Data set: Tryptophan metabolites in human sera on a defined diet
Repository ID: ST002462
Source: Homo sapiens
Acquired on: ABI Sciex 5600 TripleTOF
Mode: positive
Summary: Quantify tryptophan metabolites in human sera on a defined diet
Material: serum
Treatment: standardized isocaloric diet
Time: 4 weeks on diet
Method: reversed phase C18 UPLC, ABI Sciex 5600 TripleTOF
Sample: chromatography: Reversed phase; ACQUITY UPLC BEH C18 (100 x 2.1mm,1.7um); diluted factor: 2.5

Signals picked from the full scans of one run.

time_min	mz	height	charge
7.32	210.134	1.1e2	-
7.32	386.320	1.1e2	-
7.32	154.982	1.1e2	-
7.32	194.100	1.0e2	-
7.32	182.981	6.6e1	-
7.36	317.230	4.1e2	-
7.36	269.165	3.3e2	-
7.36	295.244	1.5e2	-
7.36	355.151	1.4e2	-
7.36	235.120	1.4e2	-
7.36	155.095	1.1e2	-
7.36	270.311	8.2e1	-
7.36	200.094	8.0e1	-
7.36	181.139	6.3e1	-
7.36	135.057	6.3e1	-
7.40	272.064	3.5e2	-
7.40	305.192	2.2e2	-
7.40	149.074	7.9e1	-
7.40	223.194	4.6e1	-
7.44	83.092	7.7e2	-
7.44	135.093	7.6e2	-
7.44	109.111	6.1e2	-
7.44	155.122	5.3e2	-
7.44	95.093	3.8e2	-
7.44	81.076	3.2e2	-
7.44	141.105	2.7e2	-
7.44	91.061	2.7e2	-
7.44	239.152	2.4e2	-
7.44	93.077	2.1e2	-
7.44	201.065	1.5e2	-
7.48	139.124	5.0e2	-
7.48	219.199	3.7e2	-
7.48	97.963	3.1e2	-
7.48	194.138	2.6e2	-
7.48	130.060	2.2e2	-
7.48	121.112	1.8e2	-
7.48	84.050	1.8e2	-
7.48	138.993	1.6e2	-
7.48	251.155	1.6e2	-
7.48	116.079	1.5e2	-
7.48	141.079	9.9e1	-
7.48	86.103	7.7e1	-
7.48	139.051	6.5e1	-
7.52	237.136	4.1e2	-
7.52	179.125	3.6e2	-
7.52	232.204	1.0e2	-
7.52	123.128	9.6e1	-
7.55	219.087	1.0e2	-
7.55	180.121	6.4e1	-
7.59	208.153	7.0e2	-
7.59	435.309	6.0e2	-
7.59	413.322	3.3e2	-
7.59	111.091	3.0e2	-
7.59	293.171	1.9e2	-
7.59	157.137	1.1e2	-
7.63	265.134	4.2e2	-
7.63	351.196	4.2e2	1
7.63	169.139	3.5e2	-
7.63	372.146	3.2e2	-
7.63	98.992	1.9e2	-
7.63	355.115	1.8e2	-
7.63	278.253	1.7e2	-
7.63	225.281	1.6e2	-
7.63	370.398	1.4e2	-
7.63	268.134	1.3e2	-
7.63	309.204	9.4e1	-
7.67	141.104	6.3e2	-
7.67	105.078	5.6e2	-
7.67	257.165	3.7e2	-
7.67	81.075	3.1e2	-
7.67	165.082	2.6e2	-
7.67	201.169	1.9e2	-
7.67	111.127	1.4e2	-
7.67	133.114	1.1e2	-
7.71	109.110	6.0e2	-
7.71	155.121	4.2e2	-
7.71	137.108	2.9e2	-
7.71	109.074	1.7e2	-
7.71	128.082	1.0e2	-
7.71	161.112	9.7e1	-
7.71	125.976	9.5e1	-
7.75	183.097	2.9e2	-
7.75	145.063	1.2e2	-
7.75	155.062	1.1e2	-
7.75	96.052	5.8e1	-
7.75	143.048	5.8e1	-
7.78	335.165	5.3e2	-
7.78	301.182	4.2e2	-
7.78	221.140	2.8e2	-
7.78	157.982	2.4e2	-
7.78	175.994	1.7e2	-
7.78	94.073	1.6e2	-
7.78	222.173	1.5e2	-
7.78	132.116	1.5e2	-
7.78	91.511	1.3e2	-
7.78	99.052	1.2e2	-
7.78	172.151	1.2e2	-
7.78	359.248	1.1e2	-
7.78	171.014	1.1e2	-
7.78	84.951	8.2e1	-
